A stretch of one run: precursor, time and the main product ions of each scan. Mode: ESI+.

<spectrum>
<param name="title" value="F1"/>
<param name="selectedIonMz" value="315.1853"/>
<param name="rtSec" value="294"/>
<mz>315.1847 269.1772 227.1274 213.1106 209.1151 199.0937 188.0968 187.0929 173.0756 171.0601 157.0427 147.0580 145.0412 131.0610</mz>
<i>12 5 7 17 6 16 12 100 4 15 7 8 7 6</i>
</spectrum>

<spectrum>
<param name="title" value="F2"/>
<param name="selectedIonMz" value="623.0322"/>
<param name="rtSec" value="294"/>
<mz>623.0318 558.0156 541.0071 540.0038 477.9868 475.9899 457.9799 455.9817 415.9673 413.9720 393.9649 351.9527 331.9450 289.9310</mz>
<i>100 29 9 91 33 19 6 15 11 11 17 6 10 5</i>
</spectrum>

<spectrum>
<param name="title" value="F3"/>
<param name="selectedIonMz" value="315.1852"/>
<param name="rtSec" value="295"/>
<mz>315.1849 227.1281 213.1107 209.1149 199.0934 188.0958 187.0928 173.0757 171.0602 159.0952 157.0428 147.0573 145.0419 131.0610</mz>
<i>10 7 18 8 13 12 100 4 14 4 8 8 8 7</i>
</spectrum>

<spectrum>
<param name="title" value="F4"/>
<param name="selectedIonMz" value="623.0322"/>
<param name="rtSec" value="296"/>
<mz>623.0306 558.0156 541.0078 540.0046 477.9864 475.9901 457.9776 455.9832 415.9656 413.9703 393.9636 351.9508 331.9454 289.9314</mz>
<i>100 28 10 86 32 19 4 15 9 12 19 7 10 6</i>
</spectrum>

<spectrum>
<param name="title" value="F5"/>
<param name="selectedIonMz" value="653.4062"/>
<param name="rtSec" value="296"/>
<mz>474.3629 473.3581 455.3480 437.3358 397.3025 337.1667 217.1429 203.1247 201.1461 175.1265 163.0173 161.1115 123.0916 121.0745</mz>
<i>34 100 27 16 17 9 23 8 8 7 9 9 14 9</i>
</spectrum>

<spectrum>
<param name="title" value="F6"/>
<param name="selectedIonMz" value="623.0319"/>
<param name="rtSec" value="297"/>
<mz>623.0325 558.0154 541.0052 540.0046 477.9857 475.9890 457.9785 455.9832 415.9664 413.9711 393.9644 351.9521 331.9440 289.9333</mz>
<i>100 30 11 89 33 23 6 19 11 13 22 10 11 5</i>
</spectrum>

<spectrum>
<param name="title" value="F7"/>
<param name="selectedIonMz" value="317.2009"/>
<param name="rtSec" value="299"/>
<mz>317.1999 271.1929 253.1808 215.1272 187.0930 161.1114 149.0732 147.0575 145.0783 131.0613 121.0749 109.0736 107.0218 105.0420</mz>
<i>28 21 16 11 14 12 100 18 16 14 17 23 17 21</i>
</spectrum>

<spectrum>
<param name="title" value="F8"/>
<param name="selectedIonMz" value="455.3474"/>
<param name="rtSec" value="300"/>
<mz>437.3346 409.3401 241.1796 215.1623 203.1622 201.1461 189.1438 187.1286 175.1283 161.1102 147.0948 133.0774 121.0751 119.0593</mz>
<i>54 70 55 70 77 78 57 73 53 100 65 59 56 75</i>
</spectrum>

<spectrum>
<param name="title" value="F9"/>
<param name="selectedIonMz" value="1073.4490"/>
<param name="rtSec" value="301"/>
<mz>1073.4479 970.4085 729.2955 711.2861 643.2545 625.2521 539.2057 471.1780 453.1687 449.1353 437.3385 395.1215 281.0894 277.0743</mz>
<i>100 4 5 5 4 5 4 4 5 4 5 4 5 10</i>
</spectrum>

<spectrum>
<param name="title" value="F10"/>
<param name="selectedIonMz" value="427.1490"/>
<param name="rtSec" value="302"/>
<mz>367.1249 289.0741 278.0770 277.0733 249.0768 231.0661 222.0832 221.0803 209.0792 207.0632 203.0679 147.0212 131.0246 119.0234</mz>
<i>16 6 21 100 10 7 7 34 9 5 12 11 18 7</i>
</spectrum>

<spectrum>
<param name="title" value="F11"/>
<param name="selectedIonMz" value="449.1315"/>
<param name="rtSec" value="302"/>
<mz>449.1327 429.3257 318.0813 301.0664 300.0655 255.0078 189.1411 173.1125 172.0279 161.1081 161.0421 147.0937 121.0750</mz>
<i>72 4 4 22 100 5 5 9 7 5 5 7 7</i>
</spectrum>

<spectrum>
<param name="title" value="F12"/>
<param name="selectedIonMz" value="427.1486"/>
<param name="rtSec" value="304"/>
<mz>367.1251 289.0757 278.0769 277.0732 249.0772 231.0659 222.0829 221.0799 209.0794 203.0695 147.0211 143.0265 131.0243 119.0232</mz>
<i>15 6 19 100 10 6 6 34 7 10 11 7 18 6</i>
</spectrum>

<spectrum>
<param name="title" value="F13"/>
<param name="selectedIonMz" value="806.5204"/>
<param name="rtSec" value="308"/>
<mz>806.5192 509.3244 493.3291 483.3047 479.2718 471.3422 349.2278 336.2149 335.2090 317.1989 279.2197 247.1145 207.0833 206.1095</mz>
<i>100 1 1 1 2 2 2 1 4 1 1 2 2 1</i>
</spectrum>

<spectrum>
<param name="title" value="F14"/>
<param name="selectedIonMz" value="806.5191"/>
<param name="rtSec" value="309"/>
<mz>806.5202 803.5154 497.1514 471.3411 351.1794 349.2227 336.2133 335.2098 317.1997 279.2210 247.1178 207.0811 184.0550 133.0619</mz>
<i>100 1 1 1 1 2 1 8 4 2 1 4 1 1</i>
</spectrum>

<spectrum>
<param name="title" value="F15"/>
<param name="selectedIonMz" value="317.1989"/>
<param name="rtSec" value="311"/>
<mz>317.1979 247.1375 234.1471 225.1428 216.1348 215.1626 201.1463 147.0944 135.0910 133.0769 119.0591 107.0585 105.0415 97.9625</mz>
<i>63 27 12 100 27 18 16 31 13 25 14 20 17 19</i>
</spectrum>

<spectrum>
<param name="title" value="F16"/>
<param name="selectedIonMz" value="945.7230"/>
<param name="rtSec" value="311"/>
<mz>455.3474 438.3401 437.3359 428.3557 427.3517 410.3434 409.3405 249.1709 207.1568 206.1440 205.1413 203.1620 189.1449 187.1275</mz>
<i>25 12 47 10 29 33 100 18 33 15 95 34 32 11</i>
</spectrum>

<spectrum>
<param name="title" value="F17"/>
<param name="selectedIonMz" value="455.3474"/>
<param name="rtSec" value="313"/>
<mz>409.3397 215.1630 205.1412 203.1616 201.1464 189.1451 187.1292 177.1447 175.1279 161.1109 149.1094 133.0769 121.0753 119.0597</mz>
<i>38 29 72 100 51 56 36 33 31 30 30 46 38 44</i>
</spectrum>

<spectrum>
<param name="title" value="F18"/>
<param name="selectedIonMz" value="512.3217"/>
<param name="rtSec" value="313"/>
<mz>512.3218 509.8133 509.3135 221.1223 188.0851 177.0924 166.0687 144.0541 133.0613 124.0549 102.0395 89.0296</mz>
<i>100 1 2 1 1 3 1 1 4 1 1 3</i>
</spectrum>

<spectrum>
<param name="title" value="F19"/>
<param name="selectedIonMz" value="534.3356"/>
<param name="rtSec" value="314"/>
<mz>534.3353 532.3311 531.8282 531.3292 525.2870 495.3423 221.1210 188.0836 177.0927 166.0688 144.0540 133.0614 102.0402 89.0297</mz>
<i>100 1 1 1 1 2 1 1 2 1 2 4 1 2</i>
</spectrum>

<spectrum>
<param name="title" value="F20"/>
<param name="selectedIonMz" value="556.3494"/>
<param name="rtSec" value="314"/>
<mz>556.3491 553.8434 553.3385 221.1239 188.0836 177.0930 166.0680 155.0760 144.0541 133.0616 89.0298</mz>
<i>100 1 1 1 1 2 2 1 2 4 2</i>
</spectrum>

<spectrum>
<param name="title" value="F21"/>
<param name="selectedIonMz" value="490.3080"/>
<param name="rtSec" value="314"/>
<mz>490.3081 487.8011 487.2983 481.2597 221.1216 188.0835 177.0926 166.0690 144.0536 133.0617 124.0554 102.0393 89.0297</mz>
<i>100 1 2 1 1 1 2 1 2 5 1 1 3</i>
</spectrum>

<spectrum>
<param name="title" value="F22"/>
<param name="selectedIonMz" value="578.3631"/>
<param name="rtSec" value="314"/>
<mz>578.3630 576.3745 575.8527 575.3726 569.3148 221.1218 188.0836 177.0928 166.0694 144.0542 133.0624 102.0385 89.0293</mz>
<i>100 1 1 2 1 1 1 3 2 2 4 1 2</i>
</spectrum>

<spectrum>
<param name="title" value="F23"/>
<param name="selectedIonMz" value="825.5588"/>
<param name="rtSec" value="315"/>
<mz>825.5584 133.0616</mz>
<i>100 1</i>
</spectrum>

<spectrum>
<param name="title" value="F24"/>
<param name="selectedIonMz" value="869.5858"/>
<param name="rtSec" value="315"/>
<mz>869.5853 133.0615</mz>
<i>100 1</i>
</spectrum>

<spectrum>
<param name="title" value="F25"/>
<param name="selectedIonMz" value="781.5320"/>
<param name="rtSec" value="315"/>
<mz>781.5317</mz>
<i>100</i>
</spectrum>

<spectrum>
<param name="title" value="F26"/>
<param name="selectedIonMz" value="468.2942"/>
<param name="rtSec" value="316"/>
<mz>468.2945 466.2894 465.7868 465.2873 381.1870 221.1220 177.0925 166.0688 155.0759 144.0541 133.0617 124.0555 102.0394 89.0296</mz>
<i>100 1 2 3 1 1 3 1 1 1 7 1 1 4</i>
</spectrum>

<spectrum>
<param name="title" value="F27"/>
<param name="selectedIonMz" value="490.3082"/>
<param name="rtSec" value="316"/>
<mz>490.3079 488.3141 487.8008 487.3063 481.2596 403.2022 188.0836 177.0930 166.0695 144.0536 133.0616 124.0549 102.0397 89.0298</mz>
<i>100 1 2 2 1 1 1 2 1 1 5 1 1 3</i>
</spectrum>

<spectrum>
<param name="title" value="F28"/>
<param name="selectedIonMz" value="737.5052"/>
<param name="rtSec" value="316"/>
<mz>737.5049</mz>
<i>100</i>
</spectrum>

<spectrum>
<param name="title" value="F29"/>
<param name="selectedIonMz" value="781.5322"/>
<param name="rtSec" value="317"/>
<mz>781.5317</mz>
<i>100</i>
</spectrum>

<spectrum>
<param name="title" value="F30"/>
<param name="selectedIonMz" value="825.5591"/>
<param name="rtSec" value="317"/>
<mz>825.5589 133.0617</mz>
<i>100 1</i>
</spectrum>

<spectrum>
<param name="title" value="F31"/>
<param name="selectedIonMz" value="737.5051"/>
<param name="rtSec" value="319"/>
<mz>737.5047</mz>
<i>100</i>
</spectrum>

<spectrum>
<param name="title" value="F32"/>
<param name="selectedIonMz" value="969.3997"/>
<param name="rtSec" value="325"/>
<mz>969.3997 883.3616 798.3245 797.3232 712.2897 711.2898 626.2537 625.2491 540.2117 539.2100 454.1695 453.1685 367.1287 281.0863</mz>
<i>100 2 1 2 1 3 1 4 2 5 1 3 3 1</i>
</spectrum>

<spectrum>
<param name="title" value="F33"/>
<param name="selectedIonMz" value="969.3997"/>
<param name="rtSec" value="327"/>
<mz>969.3998 883.3606 798.3270 797.3226 712.2913 711.2859 626.2516 625.2468 540.2128 539.2090 454.1718 453.1685 367.1292 281.0865</mz>
<i>100 2 1 3 1 3 1 5 1 5 1 4 4 3</i>
</spectrum>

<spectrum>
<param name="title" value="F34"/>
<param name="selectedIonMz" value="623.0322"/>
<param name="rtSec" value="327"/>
<mz>623.0325 558.0140 541.0060 540.0041 477.9860 475.9896 457.9774 455.9830 415.9675 413.9711 393.9640 351.9505 331.9444 289.9300</mz>
<i>100 25 8 86 35 20 6 16 12 12 18 7 10 5</i>
</spectrum>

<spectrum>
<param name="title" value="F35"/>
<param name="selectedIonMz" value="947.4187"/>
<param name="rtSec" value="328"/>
<mz>945.6058 945.5598 431.1853 413.1770 345.1475 327.1338 279.2187 259.1048 242.0967 241.0919 157.0487 156.0518 155.0484 68.9999</mz>
<i>2 2 4 4 3 12 2 7 3 29 2 8 100 7</i>
</spectrum>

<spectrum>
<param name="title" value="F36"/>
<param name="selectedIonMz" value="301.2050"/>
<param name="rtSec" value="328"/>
<mz>185.1124 173.1117 159.0949 155.0639 147.0939 143.0625 134.0813 133.0766 131.0609 118.0509 117.0442 109.0731 91.0246 81.0388</mz>
<i>23 39 40 7 11 18 15 100 37 8 25 13 15 10</i>
</spectrum>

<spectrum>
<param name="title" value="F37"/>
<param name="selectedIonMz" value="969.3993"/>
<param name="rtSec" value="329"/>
<mz>969.3998 884.3632 883.3616 797.3299 712.2854 711.2864 626.2441 625.2485 540.2043 539.2085 454.1693 453.1674 367.1310 281.0873</mz>
<i>100 1 2 2 1 3 1 5 2 6 1 5 4 3</i>
</spectrum>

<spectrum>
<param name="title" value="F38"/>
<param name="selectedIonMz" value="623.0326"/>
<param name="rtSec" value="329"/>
<mz>623.0316 558.0162 541.0056 540.0045 477.9850 475.9898 457.9800 455.9818 415.9655 413.9702 393.9633 351.9510 331.9442 289.9321</mz>
<i>100 25 10 80 31 16 6 17 13 10 18 7 10 5</i>
</spectrum>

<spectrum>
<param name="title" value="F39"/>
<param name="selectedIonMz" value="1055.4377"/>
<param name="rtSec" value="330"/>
<mz>1055.4370 969.4028 883.3579 797.3228 712.2874 711.2855 626.2513 625.2468 540.2089 539.2059 453.1697 367.1291 281.0866 155.0479</mz>
<i>100 2 1 2 1 3 1 3 1 3 3 2 1 1</i>
</spectrum>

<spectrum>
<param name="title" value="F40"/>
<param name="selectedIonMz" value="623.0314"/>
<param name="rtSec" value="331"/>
<mz>623.0318 558.0159 541.0062 540.0039 477.9852 475.9915 457.9779 455.9822 415.9668 413.9706 393.9633 351.9504 331.9442 289.9306</mz>
<i>100 27 9 83 35 16 5 15 12 12 18 6 8 5</i>
</spectrum>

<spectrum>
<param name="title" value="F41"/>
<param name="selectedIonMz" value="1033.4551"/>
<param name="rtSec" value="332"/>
<mz>517.2231 499.2132 431.1857 413.1751 345.1447 328.1373 327.1335 259.1038 242.0954 241.0920 173.0609 156.0519 155.0482 69.0001</mz>
<i>2 2 5 7 8 4 17 6 5 35 5 10 100 6</i>
</spectrum>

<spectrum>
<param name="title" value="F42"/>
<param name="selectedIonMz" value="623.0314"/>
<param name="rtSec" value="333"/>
<mz>623.0306 558.0152 541.0078 540.0040 477.9846 475.9897 457.9792 455.9830 415.9660 413.9707 393.9641 351.9522 331.9447 289.9323</mz>
<i>100 28 9 88 32 19 6 16 12 12 18 8 10 5</i>
</spectrum>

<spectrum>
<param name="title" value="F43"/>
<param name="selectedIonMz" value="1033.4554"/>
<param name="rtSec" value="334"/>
<mz>499.2153 431.1843 414.1779 413.1750 345.1458 328.1372 327.1350 259.1043 242.0944 241.0923 173.0600 156.0513 155.0481 69.0004</mz>
<i>2 3 2 6 7 3 17 5 4 33 5 10 100 5</i>
</spectrum>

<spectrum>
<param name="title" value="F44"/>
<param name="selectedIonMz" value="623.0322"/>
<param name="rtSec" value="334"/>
<mz>623.0314 558.0147 541.0068 540.0035 477.9848 475.9898 457.9791 455.9822 415.9659 413.9715 393.9638 351.9526 331.9448 289.9311</mz>
<i>100 27 9 79 30 15 5 16 13 12 16 7 8 6</i>
</spectrum>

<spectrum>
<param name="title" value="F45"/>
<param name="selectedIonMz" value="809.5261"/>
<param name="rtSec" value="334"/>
<mz>809.5253 807.5572 807.5164 806.5282 481.2905 467.3272 347.2152 293.1978 277.2028 185.1187 184.0528 135.0943 133.0687 95.0556</mz>
<i>100 1 1 1 1 1 1 1 1 1 4 1 1 1</i>
</spectrum>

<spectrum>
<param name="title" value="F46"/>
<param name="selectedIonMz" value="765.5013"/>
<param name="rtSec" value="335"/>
<mz>765.5000 763.4902 763.4288 762.5459 762.4655 467.3112 347.2142 293.1973 279.2223 184.0526 135.0948</mz>
<i>100 2 1 1 1 1 1 1 1 1 1</i>
</spectrum>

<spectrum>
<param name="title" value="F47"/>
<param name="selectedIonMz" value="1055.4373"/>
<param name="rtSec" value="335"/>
<mz>1055.4377 969.3984 883.3550 798.3286 797.3277 712.2858 711.2866 626.2499 625.2467 539.2094 453.1675 367.1300 281.0855 155.0479</mz>
<i>100 2 2 1 2 1 4 1 5 4 5 2 2 1</i>
</spectrum>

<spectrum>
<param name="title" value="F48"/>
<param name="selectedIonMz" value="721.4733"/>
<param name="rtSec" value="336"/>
<mz>721.4735 719.4675 719.4197 718.4542 313.2672 184.0544</mz>
<i>100 2 1 1 1 2</i>
</spectrum>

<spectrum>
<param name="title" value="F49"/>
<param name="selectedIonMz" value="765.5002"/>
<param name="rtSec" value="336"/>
<mz>765.4998 763.5144 763.4081 763.3557 762.4429 641.3864 482.2901 481.2893 425.2350 323.1426 321.2301 184.0538 93.0389</mz>
<i>100 2 1 1 1 1 1 2 1 1 1 2 1</i>
</spectrum>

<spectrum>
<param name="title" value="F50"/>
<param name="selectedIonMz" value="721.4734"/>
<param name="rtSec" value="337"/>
<mz>721.4715 719.4636 718.4573 633.4181 575.3673 561.3784 551.4995 550.4963 411.3541 255.1990 184.0542 155.0499</mz>
<i>100 3 1 1 1 1 1 1 1 1 2 1</i>
</spectrum>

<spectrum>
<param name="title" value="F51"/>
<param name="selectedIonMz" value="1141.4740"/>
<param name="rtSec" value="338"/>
<mz>1141.4741 1055.4343 969.4110 883.3613 797.3242 712.2939 711.2918 699.3597 626.2531 625.2452 539.2139 453.1677 367.1279 281.0865</mz>
<i>100 1 1 1 2 1 2 1 1 1 2 2 1 1</i>
</spectrum>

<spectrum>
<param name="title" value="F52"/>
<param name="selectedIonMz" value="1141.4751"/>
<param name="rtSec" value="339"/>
<mz>1141.4749 1055.4302 969.4011 883.3709 798.3231 797.3211 712.3021 711.2795 698.3677 625.2474 539.2009 453.1686 367.1272 155.0500</mz>
<i>100 1 2 2 1 2 1 3 1 2 3 1 2 1</i>
</spectrum>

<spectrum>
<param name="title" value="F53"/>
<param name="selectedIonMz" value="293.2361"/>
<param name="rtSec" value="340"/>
<mz>159.0944 145.0780 135.0928 131.0614 121.0753 109.0740 107.0570 96.0611 95.0570 93.0412 91.0249 81.0384 79.0227 67.0206</mz>
<i>13 18 22 26 29 36 19 16 100 20 18 83 31 27</i>
</spectrum>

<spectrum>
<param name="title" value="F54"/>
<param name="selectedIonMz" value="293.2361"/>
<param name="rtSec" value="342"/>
<mz>149.1104 147.0942 135.0930 131.0606 121.0767 119.0620 109.0745 107.0590 95.0560 93.0401 91.0257 81.0389 79.0222 67.0214</mz>
<i>14 13 18 26 14 14 12 16 100 35 15 67 22 25</i>
</spectrum>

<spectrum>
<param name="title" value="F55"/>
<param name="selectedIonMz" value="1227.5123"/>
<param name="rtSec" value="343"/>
<mz>1227.5132 1141.4851 1055.4440 969.4043 883.3585 797.3239 711.2814 626.2493 625.2499 607.2516 539.2100 453.1756 367.1295 155.0494</mz>
<i>100 1 1 1 2 2 2 1 2 1 1 1 1 1</i>
</spectrum>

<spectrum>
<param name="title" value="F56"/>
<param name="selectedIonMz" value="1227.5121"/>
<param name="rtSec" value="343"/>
<mz>1227.5111 1141.4840 969.3964 883.3691 797.3225 711.2856 626.2509 625.2433 607.2514 539.2061 453.1707 367.1244 281.0883 155.0479</mz>
<i>100 1 1 1 2 2 1 3 1 2 2 2 1 1</i>
</spectrum>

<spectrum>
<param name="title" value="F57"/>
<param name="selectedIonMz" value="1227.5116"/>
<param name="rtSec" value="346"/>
<mz>1227.5167 797.3241 711.2883 625.2469 607.2557 574.8255 453.1704 281.0859</mz>
<i>100 2 2 3 5 4 2 3</i>
</spectrum>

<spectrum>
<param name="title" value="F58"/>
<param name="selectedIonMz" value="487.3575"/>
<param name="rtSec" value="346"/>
<mz>487.3571 485.3569 485.1006 470.3300 469.3266 427.3118 424.3232 423.3204 381.3100 305.1465 197.1156 191.1609 137.1087 121.0760</mz>
<i>100 2 1 9 27 2 2 7 2 2 1 1 1 1</i>
</spectrum>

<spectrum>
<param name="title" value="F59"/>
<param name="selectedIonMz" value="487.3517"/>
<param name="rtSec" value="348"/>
<mz>487.3571 485.3212 485.1072 471.3371 470.3326 469.3266 451.3144 441.3286 424.3232 423.3204 381.3103 285.1765 219.1210 121.0759</mz>
<i>100 2 2 2 13 42 1 2 6 12 2 1 1 1</i>
</spectrum>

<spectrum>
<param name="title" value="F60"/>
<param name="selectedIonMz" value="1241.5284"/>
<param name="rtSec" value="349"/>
<mz>1241.5273 983.4218 897.3728 883.3638 811.3402 797.3225 725.3022 711.2826 639.2657 625.2422 553.2227 539.2086 453.1688 367.1262</mz>
<i>100 2 3 3 4 3 4 3 5 5 3 4 5 2</i>
</spectrum>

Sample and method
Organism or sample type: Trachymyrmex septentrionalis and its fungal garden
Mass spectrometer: impact HD
Material: diseased trash pile
Latitude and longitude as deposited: 34.58 N, 78.45 W
Extract: dichloromethane:methanol 2:1
Project: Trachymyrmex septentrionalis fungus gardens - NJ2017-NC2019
